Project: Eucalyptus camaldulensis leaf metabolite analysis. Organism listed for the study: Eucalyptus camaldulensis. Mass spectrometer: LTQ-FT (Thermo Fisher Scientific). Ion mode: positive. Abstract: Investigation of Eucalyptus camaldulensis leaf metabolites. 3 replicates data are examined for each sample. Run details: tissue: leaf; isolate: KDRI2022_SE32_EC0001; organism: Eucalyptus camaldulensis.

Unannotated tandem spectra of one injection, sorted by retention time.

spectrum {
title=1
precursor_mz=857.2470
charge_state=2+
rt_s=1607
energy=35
553.2518 1016, 570.1463 784, 575.1127 1610, 643.1309 3337, 648.1133 3025
711.1116 2588, 716.0620 2462, 775.1156 591, 784.1047 6738, 1021.0037 830
1149.0289 1145, 1295.1078 9999, 1421.0663 558, 1567.1477 1343
}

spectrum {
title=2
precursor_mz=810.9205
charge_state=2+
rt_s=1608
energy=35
665.7918 648, 666.4958 687, 679.7988 2937, 680.4684 2546, 722.6071 1338
727.6983 483, 736.5548 9999, 737.4376 804, 788.0641 1747, 793.1818 805
1065.4658 713, 1164.5172 1659, 1165.5103 1024, 1221.5878 634
}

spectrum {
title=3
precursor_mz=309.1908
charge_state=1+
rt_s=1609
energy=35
147.0570 2167, 201.9786 2110, 203.0785 2362, 203.9861 1915, 209.1188 1301
210.0943 1211, 244.0905 3586, 245.0555 9799, 246.0616 6401, 266.0058 1192
266.9713 3520, 268.0315 2666, 281.0450 9999, 282.0273 8608
}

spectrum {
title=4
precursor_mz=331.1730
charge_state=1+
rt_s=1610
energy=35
169.2167 4480, 185.1090 9999, 199.0743 6904, 203.1686 2375, 211.0550 1200
229.1941 1634, 241.1415 1027, 250.1316 948, 271.2273 984, 285.0891 6098
287.1458 2966, 288.9244 1176, 294.9736 1300, 313.2060 6474
}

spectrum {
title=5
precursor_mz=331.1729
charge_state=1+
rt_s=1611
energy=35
155.0738 940, 169.1358 2602, 185.1206 9999, 199.2337 1338, 211.1031 1871
239.1530 584, 241.0520 701, 253.1367 605, 265.2628 589, 270.8696 2452
283.2805 880, 285.2577 2785, 287.1566 801, 313.1802 4814
}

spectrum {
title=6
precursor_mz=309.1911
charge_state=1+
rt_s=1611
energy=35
129.1330 1263, 147.0128 2651, 201.9677 2021, 203.0070 1734, 204.0461 2095
209.1406 1374, 210.2139 1188, 244.0170 3515, 245.0448 7392, 246.0492 6528
266.9865 2585, 268.0485 2356, 281.0128 7826, 282.0582 9999
}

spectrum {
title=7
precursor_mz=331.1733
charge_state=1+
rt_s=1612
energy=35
127.1116 1192, 143.0139 1050, 169.0378 3520, 185.1117 9999, 189.1803 732
199.1891 7421, 211.1386 1980, 241.2014 1592, 265.0947 648, 270.8906 2192
280.1247 679, 285.2103 2068, 294.9571 1699, 313.0474 5522
}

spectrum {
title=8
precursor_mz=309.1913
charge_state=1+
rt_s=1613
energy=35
146.9769 967, 202.0458 1942, 203.0014 2082, 204.0029 809, 209.0789 1256
210.1323 795, 244.0513 2096, 245.0407 9999, 246.0322 3349, 266.1764 1063
266.9888 2856, 268.0172 1285, 281.0360 9657, 282.1029 4646
}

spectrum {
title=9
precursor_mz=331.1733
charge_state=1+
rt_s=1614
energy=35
169.1516 3889, 173.0577 488, 185.1254 9999, 193.1803 1221, 199.1235 3996
203.1659 2430, 241.2674 1265, 257.1539 1056, 269.0969 1961, 271.1569 1618
277.1821 868, 285.2348 4494, 313.1571 4213, 322.8327 560
}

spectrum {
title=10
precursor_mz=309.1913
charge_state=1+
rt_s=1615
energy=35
146.9627 801, 176.0495 616, 201.9874 1360, 202.9793 2575, 210.2084 1011
244.0024 1376, 245.0492 9877, 246.1294 2846, 265.9515 954, 266.9322 2734
268.0070 788, 280.0824 1045, 281.0234 9999, 282.0240 1910
}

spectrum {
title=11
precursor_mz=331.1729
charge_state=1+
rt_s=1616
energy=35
169.2106 3930, 173.0543 522, 181.1697 584, 185.0742 9999, 203.1418 4440
228.1945 1099, 229.2504 548, 241.1101 2683, 246.9993 901, 256.2627 616
285.2102 4431, 294.8113 680, 313.1743 3010, 321.9559 2058
}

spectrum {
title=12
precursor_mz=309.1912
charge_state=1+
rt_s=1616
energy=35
146.9217 1501, 201.9931 1965, 203.0742 1858, 204.0413 1196, 209.0708 1426
210.1764 1271, 244.1330 2805, 245.0678 9071, 246.0406 4804, 266.0084 1100
266.9742 2798, 268.0441 2042, 281.0428 9999, 282.0270 5620
}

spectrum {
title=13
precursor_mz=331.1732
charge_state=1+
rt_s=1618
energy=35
169.0769 5507, 185.0951 9823, 199.2103 2593, 203.1542 9999, 229.1074 920
241.1805 2783, 265.3217 677, 271.1819 644, 274.1867 831, 275.0570 1420
285.2743 1413, 287.2441 1146, 313.2325 3098, 321.8947 1372
}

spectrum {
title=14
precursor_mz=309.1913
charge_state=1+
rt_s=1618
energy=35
147.0769 1924, 201.9994 2080, 203.0007 1655, 203.9952 2187, 209.1108 1291
210.1319 1166, 244.0124 3750, 245.0303 8310, 246.0642 6835, 266.9923 3029
268.0352 2218, 279.9670 1131, 281.0009 9794, 282.0291 9999
}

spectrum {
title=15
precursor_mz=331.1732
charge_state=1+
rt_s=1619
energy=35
142.8873 1026, 169.0972 3420, 185.0867 9999, 199.2148 1572, 203.0957 9164
211.2598 970, 214.7924 715, 241.1230 1621, 271.3145 837, 285.2499 2527
287.1644 719, 313.1623 2483, 317.0782 793, 322.0532 646
}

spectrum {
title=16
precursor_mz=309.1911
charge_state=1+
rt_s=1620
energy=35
147.0155 1470, 201.9962 1579, 203.0210 1815, 204.0388 1482, 209.1947 1328
210.0998 1078, 244.0181 2707, 245.0600 8363, 246.1030 6332, 266.0062 1106
266.9859 2849, 267.9951 1910, 281.0073 9999, 281.9973 6752
}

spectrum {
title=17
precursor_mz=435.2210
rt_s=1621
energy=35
273.1837 9999, 274.2362 683
}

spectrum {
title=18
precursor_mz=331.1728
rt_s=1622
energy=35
143.1885 1306, 169.1388 3403, 185.0952 5454, 199.1458 522, 203.0887 9999
229.2208 435, 253.1765 498, 275.0099 812, 285.1735 1105, 300.2095 466
302.1420 594, 310.1505 648, 313.2152 3076, 322.2827 1234
}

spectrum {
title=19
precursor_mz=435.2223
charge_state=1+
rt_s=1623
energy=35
273.1870 9999, 274.3042 710
}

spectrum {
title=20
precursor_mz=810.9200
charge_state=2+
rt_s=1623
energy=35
666.0936 1572, 679.8427 3291, 680.5067 2442, 722.6426 1278, 736.5825 9999
737.4448 750, 787.8832 1197, 788.5312 895, 793.5677 696, 1065.4847 831
1164.4907 1766, 1165.5553 948, 1221.5562 699, 1222.5632 432
}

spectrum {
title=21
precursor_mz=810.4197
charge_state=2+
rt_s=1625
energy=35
666.0173 1373, 679.8688 3330, 680.5097 2470, 722.3619 825, 723.1207 652
736.5916 9999, 737.4550 803, 788.1469 1799, 793.5728 915, 1065.4775 790
1164.5068 1860, 1165.5636 951, 1221.5492 773, 1222.5635 484
}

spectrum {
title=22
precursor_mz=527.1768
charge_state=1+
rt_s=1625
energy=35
199.0902 1137, 333.2190 428, 351.1536 9999, 361.1617 463, 365.1277 340
435.2014 249, 437.1924 272, 467.1552 587, 481.1558 216, 509.1778 4655
}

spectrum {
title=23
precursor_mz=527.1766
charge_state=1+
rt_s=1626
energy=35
199.0345 1049, 333.1732 418, 351.1465 9999, 361.1571 412, 365.2411 357
435.2081 247, 437.2570 261, 467.1755 535, 509.1609 4675
}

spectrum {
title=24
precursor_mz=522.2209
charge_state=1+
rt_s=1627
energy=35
207.9035 1362, 347.1349 1398, 352.3151 2418, 360.0507 3435, 361.0121 1338
391.0905 1299, 425.4102 1445, 429.9525 1461, 431.9905 2181, 448.1065 1454
476.1321 4079, 504.1675 9999, 506.8555 1537, 512.6810 2052
}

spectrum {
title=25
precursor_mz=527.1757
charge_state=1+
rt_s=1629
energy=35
199.1061 1265, 333.2471 509, 351.1537 9999, 361.1318 395, 365.2136 338
435.2253 270, 437.0027 218, 467.2289 451, 509.1937 4807
}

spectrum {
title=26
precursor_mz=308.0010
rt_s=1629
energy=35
174.9966 920, 180.1249 280, 202.0510 2942, 208.0806 692, 209.1500 973
216.0652 264, 222.9934 261, 238.0838 258, 244.0428 8983, 245.1212 1204
265.8981 5141, 280.0383 9999
}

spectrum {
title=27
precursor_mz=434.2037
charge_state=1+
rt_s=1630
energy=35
219.0486 383, 258.8820 800, 273.1866 9999, 284.9820 465, 294.9584 2907
398.7672 433
}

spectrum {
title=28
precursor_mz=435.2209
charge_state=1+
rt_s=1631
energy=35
273.2038 9999, 274.2168 751
}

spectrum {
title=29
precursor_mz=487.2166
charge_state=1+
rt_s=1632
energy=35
275.1238 527, 319.1266 1041, 321.2834 829, 333.0862 8827, 335.0865 5419
351.1997 1002, 355.1592 2607, 369.2176 523, 401.1581 626, 426.3531 565
441.2117 1249, 443.2742 9999, 469.3025 2600, 477.9171 1059
}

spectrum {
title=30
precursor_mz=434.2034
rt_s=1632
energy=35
218.9735 242, 258.8307 669, 273.2018 9999, 284.9694 305, 295.0694 1594
398.6948 227
}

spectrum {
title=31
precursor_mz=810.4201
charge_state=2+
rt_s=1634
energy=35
666.0600 1443, 679.8311 2929, 680.4831 2934, 722.6154 1528, 727.7023 476
736.5939 9999, 737.4399 735, 787.8380 1291, 788.4743 744, 793.5925 759
1065.4535 885, 1164.5375 1788, 1165.5376 1020, 1221.5581 774
}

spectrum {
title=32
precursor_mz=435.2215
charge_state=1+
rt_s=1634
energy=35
273.1941 9999, 274.2713 699
}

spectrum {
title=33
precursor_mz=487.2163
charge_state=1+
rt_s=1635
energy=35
201.1935 269, 303.0465 345, 317.1663 341, 319.2350 327, 321.3485 518
333.1056 9999, 335.0642 3745, 351.1475 697, 355.2131 4477, 401.2617 530
441.1013 399, 443.3373 4416, 469.1858 1847, 478.0370 915
}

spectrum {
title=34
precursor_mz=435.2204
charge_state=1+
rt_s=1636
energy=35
273.1728 9999, 274.2106 782
}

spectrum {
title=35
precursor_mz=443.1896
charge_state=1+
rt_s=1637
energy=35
235.0561 237, 243.2092 297, 259.1793 627, 277.2566 282, 281.2210 494
351.2156 9999, 352.1715 424, 357.0579 845, 362.2321 1086, 396.9738 1225
407.0991 495, 413.1443 259, 425.1717 3889, 433.9270 438
}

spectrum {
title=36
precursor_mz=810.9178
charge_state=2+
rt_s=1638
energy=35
666.0490 2381, 680.0421 8432, 680.9627 965, 722.5883 2171, 727.6605 736
736.3486 9999, 737.0155 7055, 788.0886 2978, 793.5374 1340, 1065.5133 1257
1164.4829 2737, 1165.5135 1532, 1221.5630 1028, 1222.5530 695
}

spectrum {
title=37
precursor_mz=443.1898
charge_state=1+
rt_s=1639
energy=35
259.1119 708, 272.8607 372, 281.2287 652, 283.2851 341, 351.2028 9999
352.3401 773, 353.0751 272, 357.3012 487, 362.2682 735, 397.1335 887
425.3131 3506, 426.3344 374, 434.0771 422
}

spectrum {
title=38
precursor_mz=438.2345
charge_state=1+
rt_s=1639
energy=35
259.0574 416, 275.1704 698, 276.2389 472, 307.1723 896, 311.1052 4272
328.2229 350, 329.0381 6830, 335.1873 2402, 386.2924 730, 402.3427 2358
402.9503 9433, 420.2462 1483, 420.9452 9999, 428.8290 381
}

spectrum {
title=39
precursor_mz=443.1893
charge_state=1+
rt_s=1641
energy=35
259.1991 846, 265.1205 201, 279.1951 224, 281.1127 828, 351.1700 9999
352.3322 543, 355.2258 228, 357.0958 719, 362.3350 243, 397.0423 608
399.3568 256, 425.2767 2832, 433.8206 396, 434.6619 259
}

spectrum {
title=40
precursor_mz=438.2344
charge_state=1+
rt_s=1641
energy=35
259.0758 500, 275.1878 391, 276.1602 388, 307.1763 760, 311.1869 3396
328.2415 718, 328.9929 6547, 335.1643 1712, 386.2427 496, 392.3035 444
402.0211 994, 402.8105 9960, 419.9767 482, 420.9367 9999
}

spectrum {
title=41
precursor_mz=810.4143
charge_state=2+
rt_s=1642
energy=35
666.0958 1280, 679.8099 2844, 680.4691 2505, 722.6194 1554, 727.7197 531
736.5617 9999, 737.4739 656, 787.8773 1140, 788.5151 970, 793.6047 638
1065.4845 782, 1164.5089 1705, 1165.5679 972, 1221.5558 652
}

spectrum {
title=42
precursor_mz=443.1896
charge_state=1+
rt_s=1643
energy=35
259.1640 760, 279.1962 375, 281.2556 1089, 317.1659 260, 351.2460 9999
352.3430 359, 357.1620 318, 359.2001 245, 361.8969 787, 397.1369 767
413.2244 301, 419.0976 234, 425.1857 3217, 434.3029 365
}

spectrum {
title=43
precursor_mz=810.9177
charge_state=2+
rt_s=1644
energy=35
666.0709 2605, 679.8820 5131, 680.5458 3557, 722.6462 1887, 728.2397 837
736.3795 9999, 737.0123 7406, 788.2314 3239, 793.2692 1052, 1065.4802 1286
1164.5288 2654, 1165.5439 1534, 1221.5411 1175, 1222.5757 777
}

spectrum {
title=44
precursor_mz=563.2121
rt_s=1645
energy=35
233.1786 512, 337.2538 2355, 351.0640 732, 352.1893 544, 365.2052 1852
366.1793 9330, 367.1417 3632, 379.2149 1634, 401.1222 4726, 443.1848 1423
515.1697 9999, 516.2404 980, 517.1756 637, 545.2187 2949
}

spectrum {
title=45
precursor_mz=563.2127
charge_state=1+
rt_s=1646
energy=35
233.0722 641, 337.2023 1750, 351.0967 843, 352.1201 770, 365.1658 1693
366.1905 9999, 367.2528 3725, 379.2147 1137, 401.1382 5141, 443.3019 1610
515.1990 9433, 516.2745 939, 517.2538 511, 545.2001 2176
}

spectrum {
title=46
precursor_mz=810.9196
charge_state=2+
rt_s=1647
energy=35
665.8771 810, 666.6432 659, 679.8792 3608, 680.4970 2416, 722.3931 823
723.1240 680, 736.5884 9999, 737.4542 786, 788.1182 1899, 793.4364 924
1065.4739 688, 1164.5221 1391, 1165.5542 939, 1221.5312 601
}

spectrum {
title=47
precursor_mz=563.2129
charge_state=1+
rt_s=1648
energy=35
337.2036 2248, 351.2485 488, 352.2323 793, 365.1249 1024, 366.1859 8744
367.1530 3486, 379.2243 1274, 401.1358 5156, 402.1892 480, 443.1624 1435
515.2218 9999, 516.1956 1219, 533.4572 465, 545.2651 1546
}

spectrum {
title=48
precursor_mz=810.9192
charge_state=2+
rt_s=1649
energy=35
665.8972 1124, 666.6018 461, 680.0783 5312, 722.3433 835, 723.1243 913
736.5644 9999, 737.4056 1142, 787.8304 1099, 788.5628 1030, 793.6149 805
1065.4971 741, 1164.5400 1898, 1165.5687 1033, 1221.5757 817
}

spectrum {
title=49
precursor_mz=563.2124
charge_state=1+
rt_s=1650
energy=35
337.2649 1977, 351.2678 759, 352.1602 830, 365.2095 1359, 366.1427 8637
367.1976 2993, 379.2332 1420, 401.2546 4860, 402.3043 534, 443.1560 1379
515.2095 9999, 516.2488 888, 533.3535 585, 545.1948 2512
}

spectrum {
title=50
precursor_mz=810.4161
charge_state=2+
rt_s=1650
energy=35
666.0872 1310, 679.8600 3276, 680.4853 2156, 722.4221 783, 723.0562 702
727.6980 532, 736.5839 9999, 737.4600 671, 788.1260 1841, 793.5285 720
1065.4656 719, 1164.5131 1858, 1165.5232 945, 1221.5493 745
}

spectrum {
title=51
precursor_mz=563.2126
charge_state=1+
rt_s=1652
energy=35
233.0907 660, 337.1487 2084, 351.1660 654, 352.1495 772, 365.2236 2159
366.1474 9345, 367.1242 3164, 379.2155 1197, 401.2424 5751, 443.2515 1372
515.1993 9999, 516.2220 733, 533.4238 535, 545.2083 2519
}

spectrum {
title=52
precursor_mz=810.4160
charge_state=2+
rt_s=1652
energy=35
666.0869 1450, 679.8663 3552, 680.5132 2453, 722.6347 1499, 727.6791 593
736.5715 9999, 737.4496 746, 788.1302 1800, 793.6934 823, 1065.4532 850
1164.5161 1876, 1165.5515 1020, 1221.5458 732, 1222.5842 511
}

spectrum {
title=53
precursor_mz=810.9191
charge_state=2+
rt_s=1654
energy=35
665.8777 1548, 666.4927 1155, 679.7887 5346, 680.4848 4411, 722.6254 2561
736.3022 9999, 736.9763 8608, 788.0679 3078, 793.5702 1472, 1065.4652 1284
1164.5139 2949, 1165.5482 1686, 1221.5361 1261, 1222.5546 753
}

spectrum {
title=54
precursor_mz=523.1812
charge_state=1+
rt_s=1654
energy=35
199.1656 236, 355.0910 9999
}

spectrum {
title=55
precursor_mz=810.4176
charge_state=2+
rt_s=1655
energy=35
666.0709 1583, 679.8477 3008, 680.5153 2459, 722.6247 1522, 736.5957 9999
737.4448 818, 787.9003 1113, 788.6214 986, 793.4457 629, 994.4731 445
1065.4933 720, 1164.5160 1883, 1165.5685 928, 1221.5790 831
}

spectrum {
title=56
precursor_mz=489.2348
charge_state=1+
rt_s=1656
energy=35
301.1780 1323, 305.1425 4936, 309.2925 2027, 311.3127 1538, 317.1205 1926
319.1716 2292, 327.1850 4170, 335.0846 2810, 336.1496 1237, 337.1773 3447
357.3120 1404, 369.0744 1268, 427.2154 1598, 471.2088 9999
}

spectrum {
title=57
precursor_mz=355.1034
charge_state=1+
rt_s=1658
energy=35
193.0754 9999
}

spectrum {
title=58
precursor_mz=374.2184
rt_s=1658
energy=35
194.0580 4709, 211.1373 2189, 212.1854 9691, 213.0715 1501, 293.2940 2588
294.7735 3227, 296.0400 1439, 301.1510 1245, 314.1594 3562, 315.9967 2590
330.3702 3664, 341.9959 1720, 344.9972 1725, 356.1806 9999
}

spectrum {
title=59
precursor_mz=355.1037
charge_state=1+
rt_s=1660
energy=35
193.0639 9999
}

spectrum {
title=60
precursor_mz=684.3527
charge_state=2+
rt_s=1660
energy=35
514.2300 6396, 518.0998 8944, 520.8471 2110, 522.2307 9999, 538.9958 3811
596.4581 1850, 597.4979 3296, 598.4352 1752, 624.2950 8036, 640.1999 3332
654.1612 1766, 666.4911 8383, 667.4289 3923, 703.3941 1942
}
